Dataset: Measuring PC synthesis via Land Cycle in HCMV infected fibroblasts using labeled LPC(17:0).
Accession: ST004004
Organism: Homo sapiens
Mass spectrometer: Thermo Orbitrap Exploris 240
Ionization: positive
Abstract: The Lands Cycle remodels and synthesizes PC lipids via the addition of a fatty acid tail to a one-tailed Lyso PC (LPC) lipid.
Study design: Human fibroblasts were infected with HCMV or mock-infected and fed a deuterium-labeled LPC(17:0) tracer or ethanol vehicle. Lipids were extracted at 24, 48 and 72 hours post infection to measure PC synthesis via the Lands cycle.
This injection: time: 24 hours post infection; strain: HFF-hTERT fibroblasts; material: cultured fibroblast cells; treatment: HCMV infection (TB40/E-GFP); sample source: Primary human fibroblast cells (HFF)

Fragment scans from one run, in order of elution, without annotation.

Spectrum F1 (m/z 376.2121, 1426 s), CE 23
mz                    RelativeIntensity [%]
122.124               91
147.938               96
151.995               100
159.171               91
216.113               86
315.313               99
326.943               98
333.300               96

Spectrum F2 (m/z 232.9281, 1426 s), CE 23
mz                    RelativeIntensity [%]
58.899                78
88.978                83
190.179               100

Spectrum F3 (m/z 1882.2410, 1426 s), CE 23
mz                    RelativeIntensity [%]
187.394               75
288.153               70
313.218               71
557.295               96
979.438               85
1173.501              100

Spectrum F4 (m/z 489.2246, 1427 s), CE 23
mz                    RelativeIntensity [%]
58.981                7
109.993               6
418.997               10
431.741               7
477.873               7
485.391               7
489.225               100

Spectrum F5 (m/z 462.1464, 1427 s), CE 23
mz                    RelativeIntensity [%]
93.043                89
155.172               78
300.015               90
389.170               100

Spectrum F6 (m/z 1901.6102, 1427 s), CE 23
mz                    RelativeIntensity [%]
155.106               86
160.236               99
160.741               87
166.458               81
182.780               80
190.487               90
202.955               82
246.388               82
267.503               80
493.750               80
639.648               88
654.737               85
1048.575              90
1222.149              100

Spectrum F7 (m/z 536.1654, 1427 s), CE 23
mz                    RelativeIntensity [%]
70.293                31
123.597               32
132.340               34
200.500               32
227.731               36
230.534               36
271.645               35
281.051               54
299.062               100
415.038               64

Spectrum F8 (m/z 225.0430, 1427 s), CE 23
mz                    RelativeIntensity [%]
80.056                26
202.089               47
225.043               100

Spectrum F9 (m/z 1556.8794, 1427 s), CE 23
mz                    RelativeIntensity [%]
162.604               84
176.267               85
209.238               82
231.425               83
262.224               76
266.728               75
268.928               91
304.815               82
331.555               91
520.217               87
576.862               85
654.475               100
1196.882              91

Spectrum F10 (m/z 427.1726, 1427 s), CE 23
mz                    RelativeIntensity [%]
54.997                20
72.059                18
250.765               18
324.759               18
427.171               100

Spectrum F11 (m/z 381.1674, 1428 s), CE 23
mz                    RelativeIntensity [%]
87.018                5
144.996               5
173.073               6
202.928               6
244.958               6
301.148               6
381.168               100

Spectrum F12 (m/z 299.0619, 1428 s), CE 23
mz                    RelativeIntensity [%]
202.089               100
225.128               59
299.063               61

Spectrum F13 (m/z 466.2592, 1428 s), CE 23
mz                    RelativeIntensity [%]
90.006                86
143.817               96
169.843               100
210.877               98
273.166               95
436.915               89

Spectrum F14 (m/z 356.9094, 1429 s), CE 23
mz                    RelativeIntensity [%]
95.987                92
196.231               100
248.061               90
347.260               98
354.167               92

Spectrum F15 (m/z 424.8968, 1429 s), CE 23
mz                    RelativeIntensity [%]
66.989                90
75.096                80
92.954                77
96.966                75
167.193               74
181.910               100

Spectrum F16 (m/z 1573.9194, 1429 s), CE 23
mz                    RelativeIntensity [%]
160.518               73
221.396               73
324.914               78
391.403               84
496.156               74
842.702               82
1337.750              100

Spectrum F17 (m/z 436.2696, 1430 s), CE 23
mz                    RelativeIntensity [%]
94.962                80
166.866               84
176.037               69
233.190               83
295.329               100
362.660               80

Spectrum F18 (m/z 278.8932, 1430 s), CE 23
mz                    RelativeIntensity [%]
56.919                100
100.021               75

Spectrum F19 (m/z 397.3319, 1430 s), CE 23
mz                    RelativeIntensity [%]
61.045                27
65.980                31
68.925                26
83.909                25
100.996               25
178.186               29
201.927               23
358.386               27
397.331               100

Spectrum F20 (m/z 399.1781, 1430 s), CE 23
mz                    RelativeIntensity [%]
93.014                2
101.862               3
167.197               2
219.852               3
230.190               2
277.183               3
399.178               100

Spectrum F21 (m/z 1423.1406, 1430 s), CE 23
mz                    RelativeIntensity [%]
215.818               83
225.024               87
859.278               90
1207.753              100

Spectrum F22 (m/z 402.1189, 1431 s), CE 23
mz                    RelativeIntensity [%]
80.048                72
110.100               76
204.026               100
266.031               74
277.877               77
283.922               74
305.772               89
343.857               68
385.962               86

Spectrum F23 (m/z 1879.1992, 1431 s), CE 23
mz                    RelativeIntensity [%]
184.476               77
186.073               93
290.286               83
455.827               91
1222.379              91
1318.558              100

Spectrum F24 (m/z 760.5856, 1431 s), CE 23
mz                    RelativeIntensity [%]
149.045               26
221.085               27
281.052               39
282.052               27
299.062               100
300.063               38
301.060               32
355.071               49
357.069               35
417.035               39
429.090               38
430.090               35
431.088               48
505.106               59

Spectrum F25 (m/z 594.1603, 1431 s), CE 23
mz                    RelativeIntensity [%]
87.873                62
125.016               66
141.151               59
189.841               65
202.066               100
205.877               67
215.870               79
436.340               69
498.344               70
552.687               64

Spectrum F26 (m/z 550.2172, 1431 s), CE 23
mz                    RelativeIntensity [%]
66.206                54
71.948                60
84.226                60
116.389               57
195.313               58
202.066               100

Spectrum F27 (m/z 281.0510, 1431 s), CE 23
mz                    RelativeIntensity [%]
57.959                56
73.057                54
120.149               55
191.233               53
281.051               100

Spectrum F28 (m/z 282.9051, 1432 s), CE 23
mz                    RelativeIntensity [%]
127.050               90
187.221               90
226.963               89
229.098               98
232.929               100

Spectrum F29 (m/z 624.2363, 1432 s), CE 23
mz                    RelativeIntensity [%]
146.951               100
219.795               88
254.117               81
504.852               92
506.393               96

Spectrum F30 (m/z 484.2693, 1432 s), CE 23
mz                    RelativeIntensity [%]
71.918                73
80.060                75
88.978                80
96.970                78
118.019               68
158.919               100
197.249               71
235.925               85
238.150               80

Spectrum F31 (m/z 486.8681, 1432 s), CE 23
mz                    RelativeIntensity [%]
58.270                82
59.160                72
94.523                75
106.464               73
138.183               82
237.840               83
249.358               100
261.246               85
337.446               85

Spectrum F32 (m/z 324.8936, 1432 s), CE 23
mz                    RelativeIntensity [%]
53.363                86
58.434                100
65.674                85
68.517                81
75.061                76
79.213                74
87.466                73
93.679                85
94.518                75
105.522               74
136.792               85
144.528               86
237.483               78
249.855               88

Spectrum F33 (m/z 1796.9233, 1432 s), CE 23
mz                    RelativeIntensity [%]
168.669               77
216.419               79
247.033               100
339.015               91
382.316               77
387.418               73
623.397               97
828.107               74
906.958               90
994.852               76
1001.668              82
1202.177              82
1430.533              92
1449.968              94

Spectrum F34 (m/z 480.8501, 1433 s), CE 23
mz                    RelativeIntensity [%]
68.068                79
72.010                94
77.111                100
83.978                87
151.036               94
191.084               91
264.956               89
331.030               95
466.140               98

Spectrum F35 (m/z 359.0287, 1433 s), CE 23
mz                    RelativeIntensity [%]
123.925               63
127.981               58
202.066               100

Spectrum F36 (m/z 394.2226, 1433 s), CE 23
mz                    RelativeIntensity [%]
62.925                80
97.889                100
214.160               83
217.869               88

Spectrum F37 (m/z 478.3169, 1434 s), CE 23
mz                    RelativeIntensity [%]
55.977                83
78.033                84
198.203               85
214.917               89
244.873               100
257.205               85
438.337               89

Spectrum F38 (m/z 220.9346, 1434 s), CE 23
mz                    RelativeIntensity [%]
90.977                100
121.902               20
150.906               19

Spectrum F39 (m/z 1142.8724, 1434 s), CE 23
mz                    RelativeIntensity [%]
120.093               59
192.994               59
202.089               100
305.118               56
367.259               62

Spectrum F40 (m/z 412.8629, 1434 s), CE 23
mz                    RelativeIntensity [%]
126.996               68
137.976               83
147.930               75
200.043               100
251.269               75
264.974               82
280.941               76
287.146               83

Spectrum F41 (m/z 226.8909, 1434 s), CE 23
mz                    RelativeIntensity [%]
56.335                62
78.184                68
86.219                69
96.526                64
151.708               73
156.546               66
226.891               100

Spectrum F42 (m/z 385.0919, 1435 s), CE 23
mz                    RelativeIntensity [%]
93.963                11
107.851               12
108.011               10
157.115               11
385.092               100

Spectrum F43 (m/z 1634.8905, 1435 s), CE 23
mz                    RelativeIntensity [%]
178.558               73
312.285               75
818.182               75
871.846               79
889.543               82
1115.993              88
1166.766              100
1363.520              88

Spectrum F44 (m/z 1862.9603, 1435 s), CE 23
mz                    RelativeIntensity [%]
162.627               73
236.838               66
267.690               66
373.812               81
387.430               86
803.767               76
1460.439              80
1627.905              76
1738.561              88
1860.346              100

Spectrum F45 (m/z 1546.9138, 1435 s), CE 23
mz                    RelativeIntensity [%]
193.951               82
339.821               80
372.957               100
454.974               74
912.914               82

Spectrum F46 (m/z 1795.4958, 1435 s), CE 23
mz                    RelativeIntensity [%]
188.281               90
194.228               83
205.785               77
289.717               81
342.686               84
350.852               100
355.442               97
519.222               82
899.941               91
1110.109              100
1236.415              98

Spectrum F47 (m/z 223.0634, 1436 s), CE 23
mz                    RelativeIntensity [%]
50.022                12
88.939                14
99.953                12
223.064               100

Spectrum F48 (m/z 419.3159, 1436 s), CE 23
mz                    RelativeIntensity [%]
88.978                79
132.963               85
189.972               80
282.907               100
329.706               92

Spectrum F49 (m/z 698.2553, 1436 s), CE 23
mz                    RelativeIntensity [%]
98.895                51
107.967               50
108.988               56
183.871               54
239.095               86
295.103               100
369.122               87
411.088               54
529.544               61

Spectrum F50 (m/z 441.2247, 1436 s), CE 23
mz                    RelativeIntensity [%]
92.071                4
109.123               5
261.091               5
307.201               5
367.105               5
431.230               5
441.224               100

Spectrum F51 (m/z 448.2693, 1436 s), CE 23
mz                    RelativeIntensity [%]
51.945                89
57.008                97
77.900                92
104.891               94
150.918               93
231.936               99
340.317               100
440.423               90

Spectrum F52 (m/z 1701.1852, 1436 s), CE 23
mz                    RelativeIntensity [%]
150.389               50
185.713               54
193.559               51
202.089               100
205.697               48
260.540               62
348.224               56
662.624               60
837.010               55
1414.901              63

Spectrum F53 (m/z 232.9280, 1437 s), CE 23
mz                    RelativeIntensity [%]
56.908                73
59.004                67
59.014                73
70.950                80
83.002                69
213.203               81
232.928               100

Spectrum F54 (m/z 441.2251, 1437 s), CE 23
mz                    RelativeIntensity [%]
59.793                91
67.885                87
72.646                95
72.872                90
112.738               100
152.729               91
237.778               80
336.487               83

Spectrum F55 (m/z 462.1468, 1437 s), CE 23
mz                    RelativeIntensity [%]
53.934                100
55.902                78
60.989                92
73.924                94
93.917                95
168.146               95
381.851               96

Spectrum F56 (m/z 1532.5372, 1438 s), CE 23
mz                    RelativeIntensity [%]
179.503               77
219.137               91
271.345               87
295.185               87
328.117               83
490.761               100
579.859               93
1493.600              93

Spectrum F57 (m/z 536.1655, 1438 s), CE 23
mz                    RelativeIntensity [%]
70.068                22
99.104                22
127.961               19
147.814               18
167.055               26
228.993               18
281.052               40
299.063               100
359.027               21
415.037               50

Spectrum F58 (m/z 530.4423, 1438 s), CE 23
mz                    RelativeIntensity [%]
61.902                100
66.937                94
98.916                99
194.078               88
211.253               92
255.843               90
345.930               84
511.163               86

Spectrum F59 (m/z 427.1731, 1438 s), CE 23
mz                    RelativeIntensity [%]
51.093                16
57.312                14
59.577                17
72.390                17
79.085                18
87.553                16
87.812                17
101.575               17
101.923               17
102.751               16
116.246               16
126.736               16
262.547               18
427.173               100

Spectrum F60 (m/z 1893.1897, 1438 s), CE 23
mz                    RelativeIntensity [%]
180.138               85
182.588               88
314.616               79
345.156               78
390.823               91
639.760               84
847.293               81
1288.384              87
1410.087              80
1582.660              100
